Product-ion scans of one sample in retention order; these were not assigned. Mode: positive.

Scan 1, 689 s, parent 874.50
576.239	43
592.217	100
850.859	34
851.249	45
851.429	48
853.378	39
856.434	36
857.260	56
860.436	61
861.443	42
865.696	36
867.376	32
872.475	32
872.778	47

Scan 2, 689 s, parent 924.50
592.211	100
906.460	55
908.390	70
908.529	62
909.444	59
912.743	55
913.293	66
915.413	77
916.345	51
916.474	53
917.380	77
920.425	56
921.437	51
922.509	69

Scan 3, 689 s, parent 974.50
592.207	91
940.456	71
952.412	76
955.583	64
955.916	87
956.473	72
957.788	97
958.146	66
959.462	69
961.475	100
965.582	70
967.967	90
968.199	72
968.471	80

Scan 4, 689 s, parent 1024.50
328.221	26
343.206	100
344.206	23
427.284	21
462.267	25
480.278	16
498.282	29
516.292	21
704.376	16
1015.567	19
1016.606	18
1018.545	25
1019.424	17
1022.345	30

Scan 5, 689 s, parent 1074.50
554.250	61
1053.547	63
1053.787	53
1054.031	48
1054.292	52
1054.541	66
1054.794	46
1058.278	100
1058.537	58
1058.789	76
1059.032	47
1059.545	48
1069.538	76
1070.560	58

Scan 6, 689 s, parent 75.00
51.020	4
53.001	5
53.040	6
55.053	4
59.048	100
60.048	11
61.030	20
65.034	6
69.044	8
70.068	6

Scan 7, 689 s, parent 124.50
56.049	18
58.066	75
59.050	58
59.073	24
65.040	33
72.082	20
73.066	31
77.040	18
107.074	14
108.081	26
114.092	16
118.087	100
119.088	15
121.030	19

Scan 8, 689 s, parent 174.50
91.052	32
93.066	34
107.085	31
120.080	59
130.070	30
133.099	34
135.044	32
146.061	39
147.043	31
149.022	79
151.111	31
162.113	100
163.040	36
163.121	34

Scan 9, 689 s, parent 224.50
81.069	22
140.999	22
145.101	35
149.022	100
159.065	40
163.106	21
177.053	21
203.148	21
205.158	100
207.164	24
217.108	26
219.175	25
220.181	22
221.165	21

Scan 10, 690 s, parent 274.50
149.024	100
150.028	12
161.099	4
205.088	5

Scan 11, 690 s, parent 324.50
85.029	35
224.104	25
229.099	29
255.114	33
275.103	53
285.130	21
299.139	42
301.155	35
302.233	100
307.133	40
312.220	30
313.157	84
314.152	25
315.134	38

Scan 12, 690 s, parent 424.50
295.099	18
313.158	46
315.079	44
385.220	21
405.223	100
406.235	21
407.224	23
409.184	24
412.284	27
413.178	23
414.303	30
415.231	32
419.208	20
422.183	17

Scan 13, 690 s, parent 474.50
126.022	8
208.063	6
209.132	6
227.138	7
299.140	5
319.240	13
337.252	32
338.255	10
341.017	14
429.087	5
445.122	7
462.267	100
463.269	35
464.277	21

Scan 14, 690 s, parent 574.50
411.232	6
429.242	10
500.226	9
518.236	14
536.247	23
537.245	8
538.267	9
553.249	5
554.256	100
555.261	47
556.256	23
557.256	10
560.260	19
561.259	9

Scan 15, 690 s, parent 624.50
303.172	5
357.183	35
358.187	19
395.136	5
480.251	6
481.261	9
603.318	9
604.323	5
605.334	100
606.340	63
607.341	19
608.346	4
609.337	5

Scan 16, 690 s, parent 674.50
429.091	29
464.281	84
500.305	34
576.237	40
592.214	100
649.254	26
657.337	32
663.262	24
664.286	37
665.286	30
666.142	25
667.339	34
669.238	26
669.323	35

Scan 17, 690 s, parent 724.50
519.138	21
576.230	36
592.207	100
593.216	23
594.210	19
701.252	21
708.427	17
709.255	25
711.351	88
712.363	41
716.266	16
719.230	21
721.223	22
721.402	31

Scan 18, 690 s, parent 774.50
576.225	43
577.251	39
592.211	100
740.463	39
751.345	63
752.355	55
753.189	52
755.357	45
758.215	60
759.393	49
761.383	38
769.371	43
769.925	43
771.355	57

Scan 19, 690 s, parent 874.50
345.146	23
576.241	24
592.211	100
593.224	40
594.213	30
726.114	25
851.030	25
861.491	28
862.996	25
863.476	25
865.327	30
866.427	25
869.493	29
871.361	29

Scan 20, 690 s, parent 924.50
343.212	57
516.287	69
576.227	81
592.211	100
593.223	65
901.493	82
902.001	64
905.479	69
907.275	56
908.289	56
910.498	73
913.942	65
916.599	88
921.513	70

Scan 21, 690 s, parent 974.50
274.092	53
554.255	51
592.205	100
950.747	49
952.081	50
955.423	90
957.974	54
960.098	53
961.491	52
962.521	69
964.334	65
964.755	52
965.518	66
971.213	62

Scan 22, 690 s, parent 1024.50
343.209	100
344.210	19
462.265	42
463.264	16
480.279	44
481.285	17
498.282	52
516.297	27
592.219	27
1012.549	17
1014.778	20
1015.021	16
1015.594	32
1016.601	25

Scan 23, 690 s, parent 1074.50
554.257	70
1031.573	34
1053.568	82
1054.559	58
1056.547	27
1058.038	35
1058.283	41
1058.543	46
1058.790	39
1059.039	36
1061.461	31
1069.543	100
1070.538	72
1071.532	44

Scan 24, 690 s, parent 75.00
53.002	16
53.038	7
56.049	13
59.049	100
60.051	9
61.028	10
69.044	28
70.062	10
72.080	7
73.064	12

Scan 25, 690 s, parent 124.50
58.065	28
59.049	18
59.073	10
65.040	13
70.065	15
72.082	11
73.065	13
81.068	7
114.092	9
118.087	100
119.090	7
120.080	8
121.029	10
122.097	8

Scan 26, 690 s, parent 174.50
79.053	33
103.049	32
107.080	31
118.064	31
120.080	40
123.117	31
135.044	67
135.116	52
149.024	100
152.145	37
162.113	79
163.041	32
170.098	46
171.097	47

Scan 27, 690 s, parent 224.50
69.069	19
73.064	19
81.071	19
91.057	20
93.071	26
145.102	17
149.022	66
159.065	19
165.055	21
191.111	19
205.156	100
217.106	17
219.174	19
220.184	24

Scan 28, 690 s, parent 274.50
149.023	100
150.027	10
205.087	6
257.070	5
271.144	4

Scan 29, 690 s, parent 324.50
85.027	34
225.102	32
227.115	25
229.095	82
241.131	33
255.110	39
275.104	83
299.136	34
301.147	44
302.232	100
303.236	30
307.128	76
312.213	31
313.149	80

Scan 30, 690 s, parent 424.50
313.153	72
315.077	53
400.280	35
403.165	31
405.226	100
406.229	36
409.192	42
412.276	49
413.285	33
414.205	28
414.300	30
415.164	41
416.243	57
419.197	29

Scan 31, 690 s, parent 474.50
126.023	7
208.064	6
209.135	5
227.148	9
319.242	15
337.254	29
338.257	10
341.020	6
429.094	5
445.124	7
462.269	100
463.275	37
464.275	17
465.281	6

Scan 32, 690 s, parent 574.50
429.238	10
500.228	7
518.237	10
519.242	5
536.245	20
537.248	8
538.271	14
539.265	5
554.256	100
555.260	45
556.260	22
557.257	8
560.257	14
561.270	9

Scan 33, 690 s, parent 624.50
303.172	4
357.182	37
358.187	19
395.139	5
480.250	7
481.258	10
603.317	13
604.320	7
605.333	100
606.337	56
607.339	18
608.336	5
609.330	6
610.179	4

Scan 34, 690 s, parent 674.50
429.087	35
464.282	89
482.292	39
500.309	31
576.233	71
577.238	32
592.209	100
593.206	33
643.296	38
653.286	60
663.283	46
666.151	41
667.329	82
671.316	39

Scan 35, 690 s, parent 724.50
576.234	32
592.203	78
593.201	21
594.207	24
701.292	21
707.334	24
710.121	24
711.351	100
712.360	30
714.341	24
717.222	23
719.222	26
720.384	51
721.396	23

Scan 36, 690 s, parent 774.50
576.225	58
592.211	100
710.133	38
751.325	46
753.382	45
754.467	33
756.357	62
758.189	45
758.376	56
759.269	93
760.235	39
766.096	51
768.201	34
772.408	33

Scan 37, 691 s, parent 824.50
187.144	15
215.139	24
328.224	25
343.210	100
344.218	24
427.294	20
576.235	23
592.211	48
594.206	14
801.422	17
802.427	21
818.244	15
818.477	37
821.356	15

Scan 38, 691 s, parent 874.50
576.243	34
592.207	100
593.210	26
724.095	28
850.455	25
852.443	24
852.801	28
860.461	34
861.456	24
862.350	35
863.438	38
864.503	27
868.472	25
869.332	24

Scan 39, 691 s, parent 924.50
343.208	44
462.259	48
554.254	47
576.237	64
592.209	100
593.218	75
594.205	47
708.131	61
724.090	66
901.407	55
905.282	60
907.395	43
915.953	50
917.459	43

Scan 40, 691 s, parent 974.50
592.203	100
593.206	61
951.505	68
954.061	71
955.924	90
958.341	79
958.509	89
960.013	49
961.443	51
965.611	49
966.375	63
970.369	49
972.591	60
972.873	59

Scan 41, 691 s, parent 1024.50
343.209	100
344.211	30
462.266	88
480.278	76
498.289	76
499.286	26
516.297	52
592.209	28
703.409	31
1009.514	22
1014.592	27
1015.601	26
1016.626	25
1022.361	23

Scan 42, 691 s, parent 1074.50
343.207	36
538.277	33
554.256	71
1031.592	42
1053.568	89
1054.561	73
1056.291	50
1056.548	46
1056.788	40
1057.039	35
1058.276	44
1069.548	100
1070.550	67
1071.549	53

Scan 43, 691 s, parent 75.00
53.003	7
53.040	5
55.053	6
58.032	5
58.065	7
59.051	100
60.051	16
60.080	7
61.034	13
69.046	11
70.066	13
72.082	6

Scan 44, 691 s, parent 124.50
58.066	46
59.049	30
59.072	13
65.039	15
72.081	9
73.066	11
77.039	15
91.055	10
93.057	10
114.094	11
115.058	10
118.087	100
120.076	12
121.034	13

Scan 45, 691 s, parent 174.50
93.066	32
107.084	36
117.068	36
120.080	53
121.103	38
132.079	42
133.062	32
133.101	32
135.045	39
149.022	100
150.027	50
160.108	27
162.114	88
170.094	36

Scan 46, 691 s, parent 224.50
119.085	20
145.102	22
149.024	96
151.112	19
159.066	39
161.133	28
165.054	22
205.160	100
207.163	23
209.122	21
211.130	19
217.106	23
219.180	29
220.180	29

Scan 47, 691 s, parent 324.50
85.030	33
225.107	27
229.096	88
275.105	100
289.120	24
299.142	39
301.149	35
302.232	82
303.238	24
307.130	89
309.119	21
312.218	22
313.155	68
315.133	24

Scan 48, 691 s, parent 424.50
295.108	36
313.154	100
315.074	47
385.161	48
405.225	50
409.195	36
411.209	44
412.280	40
413.122	36
414.238	43
415.164	66
415.257	40
417.167	34
422.179	43

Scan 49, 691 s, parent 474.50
126.021	8
208.063	7
209.132	7
213.163	5
227.144	8
319.242	16
320.246	5
337.254	32
338.256	11
341.020	8
445.119	5
462.268	100
463.272	38
464.280	18

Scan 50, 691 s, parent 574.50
411.229	5
429.241	10
500.223	7
518.233	13
536.247	18
537.247	5
538.283	7
554.256	100
555.261	52
556.256	31
557.254	8
558.279	5
560.263	23
561.268	9

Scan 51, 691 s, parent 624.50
303.171	5
357.181	38
358.185	18
395.136	5
480.249	7
481.256	9
603.322	21
604.323	10
605.333	100
606.338	65
607.341	18
609.330	5

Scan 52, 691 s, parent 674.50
464.283	47
576.227	35
592.208	100
593.209	32
594.196	28
651.280	30
652.162	26
653.287	27
657.234	28
663.288	25
666.143	29
667.322	66
668.130	31
671.301	26

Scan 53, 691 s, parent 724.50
576.234	35
592.209	97
593.211	28
703.227	27
705.208	26
708.350	28
709.252	36
710.138	29
711.358	100
712.365	39
713.364	33
719.224	39
720.387	34
721.215	33

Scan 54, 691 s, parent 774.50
576.240	36
592.210	100
593.227	42
726.095	33
752.345	35
752.414	32
753.386	34
755.383	38
757.384	52
758.209	44
759.213	39
760.220	34
762.410	41
769.415	32

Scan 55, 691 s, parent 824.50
215.139	21
328.223	29
343.210	100
344.213	19
427.287	14
554.258	20
576.248	12
592.211	42
593.218	16
801.391	12
813.378	12
818.474	20
818.986	12
819.483	13

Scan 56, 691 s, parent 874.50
576.237	42
592.203	100
594.209	50
724.115	32
851.257	55
853.011	35
853.206	30
857.307	50
861.451	34
863.383	30
863.557	30
870.388	33
871.404	31
872.062	33

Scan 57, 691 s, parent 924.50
462.262	37
576.240	39
592.211	100
891.454	35
901.433	35
907.239	66
911.365	44
911.544	47
911.946	35
912.551	44
914.481	39
915.395	40
915.948	34
918.470	33

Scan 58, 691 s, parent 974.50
554.251	60
576.235	62
592.211	100
593.204	61
956.897	91
957.363	49
957.499	67
959.432	58
960.600	53
961.896	46
963.243	56
967.543	62
968.607	62
972.393	46

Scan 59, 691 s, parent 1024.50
328.224	24
343.212	100
344.212	20
427.292	20
462.266	88
463.268	27
480.278	79
481.281	34
498.288	97
499.292	29
516.298	58
592.211	23
1013.596	27
1015.593	23

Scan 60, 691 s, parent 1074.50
554.248	86
1052.536	36
1053.565	96
1054.548	72
1056.278	66
1056.536	77
1056.785	80
1057.035	56
1057.286	40
1057.540	39
1058.281	49
1069.550	100
1070.548	63
1071.542	68

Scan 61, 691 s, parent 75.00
53.002	8
53.039	10
56.050	4
59.049	100
60.051	4
61.030	12
65.039	5
69.045	29
70.064	6

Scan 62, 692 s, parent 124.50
55.054	11
58.064	56
59.048	29
59.072	13
65.038	19
70.065	14
71.048	11
72.081	16
73.063	18
78.043	10
86.098	11
118.084	100
121.029	20
122.097	10

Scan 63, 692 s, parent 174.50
73.063	41
91.051	41
112.895	37
117.063	38
120.081	46
133.065	37
149.023	100
153.079	41
154.063	36
159.076	45
162.112	96
169.058	36
170.094	48
171.146	45

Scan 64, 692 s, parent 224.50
69.068	19
81.070	17
93.068	19
95.083	20
135.114	18
145.100	20
149.021	83
159.067	19
165.054	23
205.157	100
209.113	27
217.104	30
219.177	29
220.181	25

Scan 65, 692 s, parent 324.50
85.028	22
229.095	77
253.105	20
255.110	38
275.101	92
289.117	35
299.137	24
301.157	20
302.229	83
307.126	100
312.214	40
313.151	54
314.149	18
315.135	39

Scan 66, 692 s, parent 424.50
313.154	72
315.080	27
401.267	33
405.227	100
409.190	37
411.168	32
412.292	49
413.115	33
414.295	45
415.154	30
415.294	39
419.198	34
421.167	37
422.232	27

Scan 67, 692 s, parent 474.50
126.023	7
208.064	5
209.132	6
227.145	5
319.244	13
337.252	33
338.256	8
341.014	6
429.090	5
445.123	8
462.267	100
463.270	42
464.274	20
465.282	5

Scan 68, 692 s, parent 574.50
411.227	6
429.237	11
500.223	7
518.231	14
519.239	4
536.245	19
537.247	6
538.265	12
554.254	100
555.258	40
556.254	22
557.254	9
560.259	19
561.267	7

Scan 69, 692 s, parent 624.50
357.179	41
358.183	19
359.185	5
395.135	6
480.248	9
481.254	10
603.318	27
604.322	13
605.332	100
606.337	55
607.338	18
609.331	5
610.182	4

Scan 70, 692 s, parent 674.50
464.283	56
577.243	34
592.215	100
593.210	45
651.279	46
653.296	56
657.215	36
657.319	41
663.278	41
665.287	33
666.140	40
667.325	78
668.339	38
671.300	44

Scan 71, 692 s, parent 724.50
576.241	33
592.210	100
702.373	23
707.232	23
707.336	26
708.359	28
709.302	39
710.136	26
711.350	64
712.355	31
713.365	23
719.240	29
720.400	30
721.215	53

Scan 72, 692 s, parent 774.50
462.274	23
576.233	46
592.216	61
593.222	25
723.239	27
724.083	24
755.380	100
756.389	39
757.380	29
758.206	46
758.360	26
759.229	42
762.210	27
770.380	29

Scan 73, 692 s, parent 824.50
187.142	15
215.138	24
272.172	11
328.221	17
343.210	100
344.209	19
427.289	19
554.256	11
576.237	24
592.209	39
703.397	11
802.453	12
813.374	12
818.477	24

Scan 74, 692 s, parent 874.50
576.229	47
592.202	100
593.211	33
726.104	28
851.355	28
852.233	29
852.840	47
853.218	28
853.632	37
856.355	40
860.437	33
865.577	27
867.425	33
871.412	29

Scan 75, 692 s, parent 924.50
462.264	54
554.256	72
576.244	42
592.211	100
594.205	40
901.967	47
902.417	71
903.491	44
905.159	40
905.431	45
907.476	40
913.942	50
915.395	43
917.733	41

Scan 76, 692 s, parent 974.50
554.256	76
576.243	45
592.215	100
593.227	48
944.743	38
951.914	47
954.024	48
954.164	73
958.420	57
958.801	39
964.002	36
966.417	38
969.403	37
971.957	46

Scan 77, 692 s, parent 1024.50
328.226	24
343.212	100
344.217	19
427.294	19
462.270	55
463.271	22
480.279	47
498.288	59
499.295	24
516.300	49
517.297	16
592.205	23
802.468	19
1013.595	21

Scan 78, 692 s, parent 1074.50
343.207	55
554.252	83
1053.563	89
1056.279	75
1056.538	91
1056.784	82
1057.037	68
1057.292	52
1057.544	66
1065.762	48
1066.525	49
1069.545	100
1070.541	64
1071.531	59

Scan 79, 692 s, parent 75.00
53.001	12
53.038	6
59.049	100
60.050	9
60.079	7
61.034	26
69.044	6
72.044	5
72.080	6

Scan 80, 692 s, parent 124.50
58.065	55
59.048	32
59.073	22
70.064	12
72.081	10
73.064	16
93.060	14
109.011	13
114.094	15
118.086	100
119.092	17
121.032	19
121.083	12
122.100	12

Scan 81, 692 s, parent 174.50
73.062	44
91.055	46
105.070	32
120.081	47
133.066	39
135.045	87
149.024	100
158.095	49
161.096	47
162.112	100
163.043	43
163.121	35
166.088	35
170.100	39

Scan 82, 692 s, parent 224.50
69.069	23
73.063	22
91.054	22
117.068	23
119.085	21
131.083	37
135.115	31
149.024	100
159.064	28
173.080	24
188.072	31
203.062	27
205.159	79
222.115	24

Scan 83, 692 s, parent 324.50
229.098	100
241.108	29
253.106	27
255.113	73
275.101	76
283.107	46
289.118	28
299.140	25
301.153	32
302.233	67
307.130	67
312.217	27
313.154	54
315.134	72

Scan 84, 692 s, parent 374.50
149.023	87
297.118	41
325.115	52
337.106	52
341.097	43
351.078	59
355.071	59
355.250	41
357.146	100
365.164	44
367.178	42
367.267	100
369.144	62
371.139	47

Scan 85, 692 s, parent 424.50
185.116	39
221.084	49
277.212	40
313.157	97
315.078	40
337.251	42
341.015	48
405.225	100
406.225	55
412.277	52
413.111	59
414.299	55
415.237	50
422.209	64

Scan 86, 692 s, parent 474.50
126.023	8
208.064	6
209.133	6
213.163	6
227.145	7
319.243	13
337.253	38
338.259	11
341.022	5
445.122	6
462.268	100
463.273	39
464.279	20
465.290	4

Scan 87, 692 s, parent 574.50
411.223	6
429.242	10
500.227	10
518.231	12
519.241	5
536.243	26
537.246	12
538.264	13
554.255	100
555.259	46
556.257	26
557.251	12
560.263	26
561.266	12

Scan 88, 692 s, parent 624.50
303.168	4
357.179	40
358.185	16
395.135	4
480.248	7
481.256	9
603.316	26
604.317	12
605.329	100
606.335	54
607.335	16
608.332	4
609.324	5

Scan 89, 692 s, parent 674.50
464.281	49
576.228	47
592.209	100
593.218	44
651.346	29
653.301	36
657.229	31
661.283	28
663.281	75
665.250	27
666.136	42
667.333	80
671.241	33
671.313	33

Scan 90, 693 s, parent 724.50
576.230	51
592.209	90
593.210	36
594.218	29
705.197	26
707.348	36
708.136	31
709.255	49
711.353	100
712.130	30
712.366	27
713.367	40
717.222	28
721.215	58

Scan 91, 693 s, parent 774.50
576.238	14
592.207	29
593.211	14
751.343	27
752.253	11
753.356	18
755.382	100
756.393	48
757.374	26
758.202	12
760.206	28
762.202	13
762.452	11
764.108	14

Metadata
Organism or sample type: Homo sapiens
Instrument: TripleTOF 5600+
Study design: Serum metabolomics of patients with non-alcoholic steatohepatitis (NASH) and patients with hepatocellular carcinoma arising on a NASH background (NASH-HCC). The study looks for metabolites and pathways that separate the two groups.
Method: SWATH positive mode
Clinical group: NASH with hepatocellular carcinoma
Material: serum
Study: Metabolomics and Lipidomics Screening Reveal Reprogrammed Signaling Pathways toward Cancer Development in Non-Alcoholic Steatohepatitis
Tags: NASH, HCC, Cancer, Metabolomics
